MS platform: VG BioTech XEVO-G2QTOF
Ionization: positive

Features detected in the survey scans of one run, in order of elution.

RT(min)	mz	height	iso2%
5.39	583.204	1.6e2	-
5.39	396.189	1.2e2	-
5.40	610.150	2.6e2	-
5.40	650.181	2.1e2	-
5.40	155.104	2.0e2	-
5.41	396.200	1.7e2	-
5.41	155.107	2.2e2	-
5.41	621.176	1.4e2	-
5.41	310.186	1.3e2	-
5.41	154.987	1.2e2	-
5.42	648.415	2.3e2	-
5.42	199.029	1.2e2	-
5.43	110.020	3.4e2	-
5.43	512.185	1.4e2	-
5.43	184.983	1.2e2	-
5.45	127.038	1.1e2	-
5.46	128.950	1.8e2	-
5.46	143.038	1.5e2	-
5.46	153.123	1.3e2	-
5.47	466.261	3.6e2	-
5.47	157.122	1.5e2	-
5.47	481.212	1.3e2	-
5.47	188.958	1.2e2	-
5.47	137.132	1.1e2	-
5.48	593.179	3.1e2	-
5.48	513.223	1.7e2	-
5.48	186.962	1.6e2	-
5.48	640.198	1.4e2	-
5.48	214.184	1.1e2	-
5.49	513.210	1.6e2	-
5.49	736.143	1.6e2	-
5.51	569.218	2.1e2	-
5.51	491.172	1.3e2	-
5.53	586.231	2.6e2	-
5.53	503.218	1.9e2	-
5.53	147.934	1.2e2	-
5.55	630.272	2.0e2	-
5.55	209.152	1.8e2	-
5.55	1252.316	1.8e2	-
5.55	153.131	1.6e2	-
5.55	265.179	1.4e2	-
5.59	763.138	3.6e2	-
5.59	499.190	3.4e2	-
5.59	155.106	2.3e2	-
5.59	481.184	2.2e2	-
5.59	763.112	2.1e2	-
5.59	147.930	1.6e2	-
5.59	737.109	1.5e2	-
5.59	355.105	1.4e2	-
5.59	171.148	1.4e2	-
5.59	195.134	1.3e2	-
5.60	565.203	3.0e2	-
5.61	607.123	3.2e2	-
5.61	183.139	2.2e2	-
5.61	449.106	1.5e2	-
5.61	583.226	3.6e2	-
5.61	465.193	1.4e2	-
5.61	199.990	1.2e2	-
5.62	125.096	1.5e2	-
5.62	163.037	1.2e2	-
5.63	454.264	2.9e2	-
5.63	139.113	1.9e2	-
5.63	475.193	1.6e2	-
5.63	111.521	1.5e2	-
5.64	190.959	1.2e2	-
5.65	579.183	3.0e2	-
5.65	967.630	1.8e2	-
5.65	608.160	1.5e2	-
5.65	169.091	1.7e2	-
5.65	580.197	1.7e2	-
5.65	675.224	1.9e2	-
5.65	89.506	1.4e2	-
5.66	130.007	3.1e2	-
5.66	186.956	2.1e2	-
5.66	139.986	1.2e2	-
5.66	1289.501	2.5e2	-
5.66	590.279	2.2e2	-
5.66	491.183	2.0e2	-
5.66	149.930	1.6e2	-
5.66	545.196	1.5e2	-
5.66	1305.837	1.4e2	-
5.67	139.110	1.8e2	-
5.67	1290.494	1.6e2	-
5.67	209.149	1.5e2	-
5.67	90.507	1.5e2	-
5.67	438.236	1.1e2	-
5.68	1290.163	3.1e2	-
5.68	481.185	1.8e2	-
5.68	1290.831	1.4e2	-
5.68	648.170	1.4e2	-
5.68	110.020	3.2e2	-
5.68	153.126	1.9e2	-
5.68	147.928	1.7e2	-
5.68	102.013	1.4e2	-
5.68	163.035	1.3e2	-
5.69	544.215	3.4e2	-
5.69	565.159	2.6e2	-
5.69	463.173	2.0e2	-
5.69	128.953	1.8e2	-
5.69	333.081	1.8e2	-
5.70	607.167	2.9e2	-
5.70	637.336	1.9e2	-
5.70	154.990	2.5e2	-
5.70	99.079	1.3e2	-
5.70	156.991	1.1e2	-
5.71	512.209	2.6e2	-
5.71	512.189	2.4e2	-
5.71	545.216	1.9e2	-
5.71	567.165	1.4e2	-
5.71	154.987	1.2e2	-
5.74	325.085	2.5e2	-
5.74	621.179	2.1e2	-
5.74	128.950	1.7e2	-
5.75	183.135	2.0e2	-
5.75	504.233	1.4e2	-
5.76	690.222	1.5e2	-
5.76	606.245	3.7e2	-
5.76	606.220	2.4e2	-
5.76	139.112	1.3e2	-
5.77	143.041	1.5e2	-
5.77	171.150	1.5e2	-
5.77	606.231	3.6e2	-
5.78	527.190	3.3e2	-
5.78	606.252	2.4e2	-
5.78	690.233	1.5e2	-
5.78	690.199	1.2e2	-
5.78	421.238	1.9e2	-
5.78	510.179	1.2e2	-
5.79	467.248	1.9e2	-
5.79	90.505	1.8e2	-
5.79	184.982	1.8e2	-
5.80	233.133	1.8e2	-
5.80	130.047	1.5e2	-
5.81	582.229	1.8e2	-
5.81	147.931	1.2e2	-
5.81	385.220	2.1e2	-
5.81	579.187	1.4e2	-
5.82	139.987	1.7e2	-
5.82	639.173	1.2e2	-
5.82	130.969	1.5e2	-
5.83	450.242	2.0e2	-
5.84	591.148	2.2e2	-
5.84	581.208	1.7e2	-
5.84	527.194	1.2e2	-
5.84	583.213	1.2e2	-
5.88	1218.320	3.7e2	-
5.88	721.102	1.7e2	-
5.88	793.090	1.6e2	-
5.88	1122.376	1.5e2	-
5.88	513.212	1.4e2	-
5.88	493.169	1.2e2	-
5.90	528.226	3.1e2	-
5.90	509.172	2.9e2	-
5.90	720.152	2.5e2	-
5.90	793.107	1.9e2	-
5.90	493.188	1.8e2	-
5.90	652.211	1.5e2	-
5.92	1039.381	2.4e2	-
5.92	1234.315	1.6e2	-
5.92	729.160	1.2e2	-
5.93	567.221	2.4e2	-
5.93	171.145	1.6e2	-
5.93	1217.286	1.2e2	-
5.93	295.229	1.2e2	-
5.93	704.113	1.1e2	-
5.94	745.144	2.2e2	-
5.94	153.127	1.9e2	-
5.94	195.136	1.5e2	-
5.94	169.088	1.2e2	-
5.96	318.682	3.0e2	-
5.96	537.223	1.8e2	-
5.96	239.164	1.7e2	-
5.96	163.038	2.8e2	-
5.96	130.968	2.2e2	-
5.97	643.388	2.0e2	-
5.98	232.672	2.9e2	-
5.98	662.266	1.8e2	-
5.99	777.369	2.4e2	-
5.99	169.121	1.8e2	-
5.99	269.650	1.4e2	-
6.02	183.139	1.9e2	-
6.02	527.203	1.9e2	-
6.03	1091.344	1.8e2	-
6.03	570.244	1.7e2	-
6.03	211.139	1.5e2	-
6.03	188.958	1.2e2	-
6.04	303.567	2.8e2	-
6.05	171.991	1.6e2	-
6.05	493.184	1.5e2	-
6.06	570.231	2.3e2	-
6.06	151.114	1.9e2	-
6.07	169.979	2.7e2	-
6.07	113.017	1.2e2	-
6.08	151.109	1.7e2	-
6.08	564.193	2.7e2	-
6.08	224.164	1.5e2	-
6.08	389.190	2.2e2	-
6.08	111.521	1.6e2	-
6.08	340.146	1.6e2	-
6.09	777.372	2.1e2	-
